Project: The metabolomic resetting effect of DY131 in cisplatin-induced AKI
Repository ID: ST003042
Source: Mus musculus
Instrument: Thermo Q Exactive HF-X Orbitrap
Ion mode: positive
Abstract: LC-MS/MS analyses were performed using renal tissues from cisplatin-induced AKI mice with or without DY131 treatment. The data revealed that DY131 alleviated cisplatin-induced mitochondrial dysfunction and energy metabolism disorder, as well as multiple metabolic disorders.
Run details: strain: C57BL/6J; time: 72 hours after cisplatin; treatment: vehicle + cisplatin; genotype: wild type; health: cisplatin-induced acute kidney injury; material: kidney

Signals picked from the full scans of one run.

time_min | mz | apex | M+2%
9.20 | 221.1 | 2.2e4 | -
9.20 | 952.5 | 1.3e4 | -
9.22 | 199.1 | 1.4e5 | -
9.22 | 725.4 | 2.9e4 | -
9.22 | 158.6 | 2.6e4 | -
9.22 | 199.6 | 2.4e4 | -
9.22 | 178.1 | 1.6e4 | -
9.22 | 214.1 | 9.8e3 | -
9.23 | 228.2 | 4.5e4 | -
9.25 | 80.0 | 3.8e4 | -
9.25 | 243.7 | 1.8e4 | -
9.25 | 76.1 | 7.4e3 | -
9.26 | 243.2 | 7.5e4 | -
9.26 | 370.2 | 4.5e4 | -
9.26 | 145.1 | 1.6e4 | -
9.26 | 420.3 | 1.0e4 | -
9.28 | 165.0 | 2.3e5 | -
9.28 | 298.2 | 2.9e4 | -
9.28 | 195.1 | 2.8e4 | -
9.28 | 279.2 | 1.3e4 | -
9.28 | 399.1 | 1.1e4 | -
9.30 | 369.2 | 3.6e5 | -
9.30 | 74.1 | 5.0e4 | -
9.30 | 185.6 | 1.6e4 | -
9.30 | 303.2 | 9.0e3 | -
9.30 | 241.2 | 8.5e3 | -
9.31 | 151.6 | 2.9e5 | -
9.31 | 177.1 | 2.5e4 | -
9.31 | 217.1 | 2.4e4 | -
9.31 | 251.1 | 9.6e3 | -
9.33 | 229.1 | 1.2e4 | -
9.33 | 297.2 | 7.0e3 | -
9.36 | 159.1 | 5.3e4 | -
9.36 | 213.6 | 2.9e4 | -
9.38 | 210.2 | 1.9e4 | -
9.38 | 261.1 | 1.2e4 | -
9.39 | 225.2 | 8.6e4 | -
9.39 | 239.1 | 7.2e4 | -
9.41 | 230.2 | 1.3e4 | -
9.41 | 610.2 | 9.6e3 | -
9.41 | 75.0 | 8.7e3 | -
9.41 | 192.1 | 8.5e3 | -
9.46 | 164.1 | 1.1e4 | -
9.46 | 360.1 | 6.5e3 | -
9.46 | 203.1 | 6.5e3 | -
9.47 | 325.2 | 2.9e4 | -
9.47 | 195.1 | 1.9e4 | -
9.47 | 297.1 | 9.5e3 | -
9.47 | 276.0 | 8.6e3 | -
9.50 | 209.2 | 8.6e4 | -
9.50 | 220.1 | 1.2e4 | -
9.50 | 381.2 | 8.3e3 | -
9.52 | 281.1 | 1.5e4 | -
9.52 | 234.1 | 8.0e3 | -
9.54 | 234.7 | 1.2e4 | -
9.54 | 304.1 | 1.0e4 | -
9.54 | 433.3 | 9.3e3 | -
9.54 | 426.0 | 7.7e3 | -
9.55 | 206.2 | 3.9e5 | -
9.55 | 236.1 | 7.2e4 | -
9.55 | 476.3 | 1.1e4 | -
9.55 | 501.2 | 8.3e3 | -
9.57 | 163.1 | 3.1e4 | -
9.59 | 206.7 | 9.5e4 | -
9.59 | 237.2 | 7.2e4 | -
9.59 | 212.2 | 6.2e4 | -
9.59 | 81.0 | 1.2e4 | -
9.60 | 165.1 | 2.2e5 | -
9.60 | 337.1 | 5.9e4 | -
9.60 | 162.1 | 5.3e4 | -
9.60 | 179.1 | 2.4e4 | -
9.62 | 177.1 | 3.1e4 | -
9.62 | 348.1 | 3.0e4 | -
9.62 | 292.2 | 1.9e4 | -
9.63 | 105.1 | 1.8e4 | -
9.63 | 264.1 | 8.4e3 | -
9.65 | 325.2 | 2.7e4 | -
9.65 | 412.2 | 7.4e3 | -
9.68 | 322.2 | 1.6e4 | -
9.70 | 209.2 | 8.5e4 | -
9.70 | 244.2 | 1.7e4 | -
9.71 | 258.1 | 9.9e4 | -
9.71 | 375.1 | 1.4e4 | -
9.71 | 261.1 | 1.4e4 | -
9.71 | 399.1 | 1.1e4 | -
9.73 | 153.1 | 7.1e4 | -
9.73 | 177.1 | 3.1e4 | -
9.73 | 195.1 | 2.6e4 | -
9.73 | 433.3 | 9.5e3 | -
9.75 | 95.1 | 8.4e4 | -
9.75 | 282.2 | 1.4e4 | -
9.76 | 257.1 | 2.5e4 | -
9.76 | 221.1 | 1.7e4 | -
9.78 | 209.1 | 9.3e4 | -
9.78 | 152.1 | 9.1e4 | -
9.78 | 351.2 | 2.4e4 | -
9.78 | 294.2 | 2.0e4 | -
9.78 | 255.2 | 5.9e3 | -
9.80 | 225.2 | 8.7e4 | -
9.80 | 200.1 | 4.9e4 | -
9.80 | 326.2 | 4.0e4 | -
9.80 | 180.1 | 3.4e4 | -
9.80 | 344.2 | 2.6e4 | -
9.80 | 309.2 | 2.3e4 | -
9.80 | 213.1 | 2.2e4 | -
9.80 | 244.2 | 1.8e4 | -
9.80 | 278.1 | 1.7e4 | -
9.80 | 259.1 | 1.2e4 | -
9.80 | 290.1 | 7.8e3 | -
9.81 | 325.2 | 3.0e4 | -
9.81 | 72.1 | 1.3e4 | -
9.81 | 267.1 | 1.1e4 | -
9.81 | 302.1 | 1.0e4 | -
9.83 | 457.2 | 1.1e4 | -
9.83 | 420.3 | 9.6e3 | -
9.83 | 304.1 | 5.9e3 | -
9.84 | 153.1 | 7.1e4 | -
9.84 | 430.2 | 2.4e4 | -
9.84 | 279.1 | 1.5e4 | -
9.84 | 297.1 | 7.6e3 | -
9.86 | 74.1 | 5.2e4 | -
9.86 | 243.1 | 2.1e4 | -
9.86 | 254.1 | 1.8e4 | -
9.86 | 312.2 | 1.1e4 | -
9.86 | 235.2 | 1.1e4 | -
9.86 | 282.1 | 9.9e3 | -
9.86 | 297.2 | 8.0e3 | -
9.88 | 209.2 | 1.0e5 | -
9.88 | 237.2 | 8.4e4 | -
9.88 | 269.1 | 1.8e4 | -
9.89 | 292.2 | 1.6e4 | -
9.89 | 201.1 | 7.0e3 | -
9.91 | 300.9 | 1.9e4 | -
9.91 | 432.2 | 1.1e4 | -
9.92 | 288.3 | 2.9e5 | -
9.92 | 310.2 | 8.1e4 | -
9.92 | 328.2 | 7.6e4 | -
9.92 | 242.2 | 3.3e4 | -
9.92 | 250.2 | 1.7e4 | -
9.92 | 264.2 | 1.2e4 | -
9.92 | 76.1 | 8.4e3 | -
9.92 | 240.1 | 7.6e3 | -
9.94 | 281.0 | 5.1e4 | -
9.94 | 238.2 | 4.4e4 | -
9.94 | 287.1 | 8.0e3 | -
9.94 | 283.1 | 4.8e3 | -
9.96 | 194.2 | 1.9e5 | -
9.96 | 237.2 | 1.1e5 | -
9.96 | 153.1 | 7.7e4 | -
9.96 | 220.9 | 2.8e4 | -
9.96 | 164.1 | 1.2e4 | -
9.96 | 241.2 | 1.2e4 | -
9.96 | 235.2 | 9.6e3 | -
9.96 | 298.9 | 7.9e3 | -
9.97 | 256.3 | 9.2e4 | -
9.97 | 177.1 | 3.9e4 | -
9.97 | 221.1 | 1.9e4 | -
9.97 | 253.2 | 1.3e4 | -
9.97 | 270.2 | 1.1e4 | -
9.97 | 262.2 | 9.5e3 | -
9.97 | 263.1 | 6.4e3 | -
9.99 | 212.2 | 7.9e4 | -
9.99 | 187.1 | 3.6e4 | -
9.99 | 211.2 | 2.5e4 | -
9.99 | 235.9 | 2.3e4 | -
9.99 | 243.1 | 1.8e4 | -
9.99 | 303.1 | 9.9e3 | -
9.99 | 307.2 | 9.5e3 | -
10.00 | 181.0 | 2.2e5 | -
10.00 | 179.1 | 2.4e4 | -
10.00 | 244.2 | 1.4e4 | -
10.00 | 217.1 | 1.4e4 | -
10.02 | 552.5 | 7.3e3 | -
10.02 | 277.1 | 6.5e3 | -
10.02 | 201.1 | 5.9e3 | -
10.04 | 177.1 | 6.2e4 | -
10.04 | 233.9 | 2.6e4 | -
10.04 | 197.2 | 1.9e4 | -
10.04 | 219.2 | 9.6e3 | -
10.05 | 83.1 | 3.4e5 | -
10.05 | 97.1 | 2.2e5 | -
10.05 | 191.2 | 5.1e4 | -
10.05 | 663.5 | 1.9e4 | -
10.05 | 233.2 | 8.0e3 | -
10.07 | 457.2 | 1.2e4 | -
10.07 | 217.1 | 1.1e4 | -
10.07 | 297.1 | 5.6e3 | -
10.08 | 235.2 | 8.1e3 | -
10.10 | 134.1 | 2.7e4 | -
10.10 | 330.1 | 9.8e3 | -
10.12 | 256.3 | 2.8e5 | -
10.12 | 187.1 | 4.3e4 | -
10.12 | 324.1 | 1.3e4 | -
10.12 | 304.1 | 7.9e3 | -
10.12 | 218.1 | 6.0e3 | -
10.13 | 181.0 | 1.3e5 | -
10.13 | 177.1 | 6.6e4 | -
10.13 | 359.1 | 5.9e4 | -
10.13 | 252.2 | 5.6e4 | -
10.13 | 288.1 | 3.3e4 | -
10.13 | 200.1 | 3.0e4 | -
10.13 | 386.1 | 2.8e4 | -
10.13 | 315.1 | 1.5e4 | -
10.13 | 192.1 | 8.4e3 | -
10.15 | 366.9 | 5.1e3 | -
10.17 | 120.1 | 1.8e5 | -
10.18 | 75.0 | 5.2e3 | -
10.18 | 277.1 | 4.7e3 | -
10.20 | 346.1 | 1.1e4 | -
10.20 | 334.1 | 8.0e3 | -
10.23 | 181.0 | 9.9e4 | -
10.23 | 200.1 | 2.4e4 | -
10.23 | 231.0 | 4.7e3 | -
10.25 | 212.2 | 3.7e4 | -
10.25 | 265.1 | 2.9e4 | -
10.25 | 196.2 | 9.4e3 | -
10.26 | 225.2 | 5.1e4 | -
10.26 | 387.1 | 6.2e3 | -
10.28 | 506.3 | 4.5e3 | -
10.30 | 223.1 | 8.2e3 | -
10.30 | 611.2 | 6.3e3 | -
10.31 | 360.1 | 1.1e4 | -
10.31 | 329.2 | 7.2e3 | -
10.31 | 75.1 | 5.0e3 | -
10.31 | 686.2 | 4.4e3 | -
10.33 | 311.2 | 8.6e3 | -
10.33 | 217.1 | 8.1e3 | -
10.33 | 269.1 | 7.9e3 | -
10.33 | 336.2 | 5.5e3 | -
10.35 | 256.3 | 8.7e4 | -
10.37 | 187.1 | 4.0e4 | -
10.37 | 244.9 | 7.1e3 | -
10.37 | 248.1 | 5.2e3 | -
10.38 | 198.1 | 1.0e4 | -
10.40 | 212.2 | 3.6e4 | -
10.41 | 153.1 | 5.6e4 | -
10.41 | 362.9 | 6.2e3 | -
10.41 | 758.2 | 4.8e3 | -
10.43 | 187.1 | 3.8e4 | -
10.43 | 199.2 | 3.3e4 | -
10.43 | 250.2 | 8.5e3 | -
10.43 | 234.2 | 4.2e3 | -
10.45 | 387.1 | 3.5e3 | -
10.46 | 140.1 | 6.2e4 | -
10.46 | 212.2 | 3.9e4 | -
10.46 | 206.1 | 1.3e4 | -
10.46 | 198.1 | 8.7e3 | -
10.46 | 251.2 | 6.5e3 | -
10.48 | 197.2 | 1.2e4 | -
10.50 | 538.2 | 6.6e3 | -
10.53 | 182.1 | 2.1e4 | -
10.55 | 173.1 | 1.5e4 | -
10.55 | 329.2 | 6.7e3 | -
10.55 | 323.1 | 6.2e3 | -
10.55 | 685.2 | 4.9e3 | -
10.56 | 225.2 | 3.5e4 | -
10.56 | 113.1 | 3.2e4 | -
10.56 | 145.1 | 6.7e3 | -
10.56 | 298.3 | 6.0e3 | -
10.58 | 212.2 | 4.8e4 | -
10.58 | 247.1 | 1.7e4 | -
10.60 | 901.8 | 7.5e3 | -
10.60 | 82.1 | 7.3e3 | -
10.61 | 265.1 | 2.2e4 | -
10.61 | 182.1 | 2.1e4 | -
10.61 | 346.9 | 1.0e4 | -
10.61 | 298.1 | 5.0e3 | -
10.63 | 153.1 | 5.9e4 | -
10.63 | 236.1 | 3.0e4 | -
10.63 | 81.0 | 7.8e3 | -
10.63 | 282.2 | 4.5e3 | -
10.65 | 612.2 | 5.0e3 | -
10.66 | 806.6 | 2.6e5 | -
10.66 | 256.3 | 7.3e4 | -
10.66 | 525.4 | 1.1e4 | -
10.66 | 900.8 | 1.0e4 | -
10.66 | 244.9 | 7.6e3 | -
10.68 | 792.6 | 2.4e5 | -
10.68 | 782.6 | 1.4e5 | -
10.68 | 758.6 | 1.4e5 | -
10.68 | 760.6 | 5.0e4 | -
10.68 | 786.6 | 4.4e4 | -
10.68 | 768.6 | 2.4e4 | -
10.68 | 874.8 | 4.9e3 | -
10.70 | 183.1 | 7.1e3 | -
10.70 | 307.1 | 5.3e3 | -
10.70 | 223.1 | 4.4e3 | -
10.71 | 337.3 | 1.2e4 | -
10.71 | 198.1 | 9.3e3 | -
10.71 | 294.2 | 7.6e3 | -
10.73 | 208.2 | 1.7e5 | -
10.73 | 113.1 | 3.3e4 | -
10.73 | 265.1 | 2.3e4 | -
10.73 | 247.1 | 1.9e4 | -
10.73 | 433.3 | 8.2e3 | -
10.73 | 323.2 | 6.5e3 | -
10.73 | 230.1 | 4.3e3 | -
10.75 | 140.1 | 8.5e4 | -
10.75 | 212.2 | 7.8e4 | -
10.75 | 902.8 | 2.5e4 | -
10.75 | 253.2 | 7.4e3 | -
10.75 | 131.1 | 7.2e3 | -
10.75 | 923.7 | 7.2e3 | -
10.76 | 876.8 | 7.9e3 | -
10.76 | 186.1 | 7.0e3 | -
10.76 | 229.1 | 5.8e3 | -
10.76 | 907.8 | 4.9e3 | -
10.78 | 538.2 | 7.6e3 | -
10.80 | 113.1 | 3.1e4 | -
10.80 | 419.3 | 1.8e4 | -
10.80 | 161.1 | 9.7e3 | -
10.81 | 265.1 | 1.9e4 | -
10.81 | 235.2 | 5.9e3 | -
10.81 | 72.1 | 4.5e3 | -
10.83 | 223.1 | 6.1e3 | -
10.83 | 219.0 | 5.1e3 | -
10.83 | 264.2 | 5.1e3 | -
10.85 | 97.1 | 9.1e4 | -
10.86 | 121.0 | 1.1e4 | -
10.88 | 208.2 | 1.9e5 | -
10.88 | 247.1 | 2.2e4 | -
10.90 | 233.9 | 6.5e3 | -
10.90 | 877.8 | 4.6e3 | -
10.91 | 296.2 | 5.3e3 | -
10.96 | 104.1 | 2.8e5 | -
10.96 | 167.1 | 4.7e4 | -
10.96 | 108.0 | 4.7e4 | -
10.96 | 243.1 | 3.0e4 | -
10.96 | 269.1 | 1.2e4 | -
10.96 | 433.3 | 8.6e3 | -
10.96 | 203.0 | 7.6e3 | -
10.96 | 334.1 | 7.1e3 | -
10.98 | 115.1 | 3.1e4 | -
10.98 | 198.1 | 1.2e4 | -
10.98 | 291.1 | 8.2e3 | -
10.98 | 217.1 | 7.7e3 | -
10.98 | 420.3 | 7.3e3 | -
10.99 | 194.2 | 1.1e5 | -
10.99 | 222.0 | 2.3e4 | -
10.99 | 186.1 | 9.8e3 | -
10.99 | 457.2 | 5.4e3 | -
11.01 | 97.1 | 1.0e5 | -
11.01 | 247.1 | 2.1e4 | -
11.01 | 224.2 | 2.0e4 | -
11.01 | 160.9 | 1.9e4 | -
11.01 | 241.0 | 9.2e3 | -
11.01 | 611.2 | 8.7e3 | -
11.01 | 219.1 | 6.4e3 | -
11.02 | 104.1 | 2.4e5 | -
11.02 | 208.2 | 2.1e5 | -
11.02 | 243.1 | 3.4e4 | -
11.04 | 212.2 | 1.2e5 | -
11.04 | 256.3 | 5.9e4 | -
11.04 | 187.1 | 5.3e4 | -
11.04 | 197.1 | 1.1e4 | -
11.06 | 258.1 | 3.9e4 | -
11.06 | 85.1 | 2.4e4 | -
11.06 | 121.1 | 1.9e4 | -
11.06 | 432.2 | 1.1e4 | -
11.06 | 415.2 | 7.7e3 | -
11.07 | 167.1 | 6.8e4 | -
11.07 | 241.1 | 1.3e4 | -
11.07 | 223.1 | 6.6e3 | -
11.09 | 236.1 | 3.1e4 | -
11.09 | 72.1 | 7.3e3 | -
11.09 | 216.1 | 7.0e3 | -
11.09 | 240.0 | 6.5e3 | -
11.10 | 169.1 | 2.3e5 | -
11.10 | 208.2 | 2.1e5 | -
11.10 | 165.1 | 2.5e4 | -
11.10 | 224.2 | 1.9e4 | -
11.10 | 179.1 | 1.7e4 | -
11.10 | 186.1 | 1.3e4 | -
11.10 | 292.2 | 1.2e4 | -
11.10 | 161.1 | 1.1e4 | -
11.10 | 284.1 | 5.7e3 | -
11.12 | 408.2 | 1.7e4 | -
11.12 | 295.1 | 5.6e3 | -
11.14 | 75.1 | 5.1e3 | -
11.14 | 230.1 | 5.1e3 | -
11.15 | 200.1 | 1.6e4 | -
11.15 | 282.2 | 6.8e3 | -
11.15 | 272.1 | 6.2e3 | -
11.17 | 95.1 | 5.2e4 | -
11.17 | 302.1 | 1.1e4 | -
11.17 | 787.6 | 8.2e3 | -
11.18 | 226.2 | 1.3e5 | -
11.18 | 167.1 | 7.4e4 | -
11.18 | 239.1 | 2.5e4 | -
11.18 | 290.1 | 1.9e4 | -
11.18 | 197.1 | 1.2e4 | -
11.18 | 211.1 | 1.0e4 | -
11.18 | 703.6 | 9.1e3 | -
11.18 | 812.5 | 7.2e3 | -
11.18 | 323.2 | 7.1e3 | -
11.18 | 307.1 | 6.6e3 | -
11.20 | 85.1 | 2.9e4 | -
11.20 | 417.2 | 7.9e3 | -
11.20 | 189.1 | 5.7e3 | -
11.22 | 198.2 | 1.6e4 | -
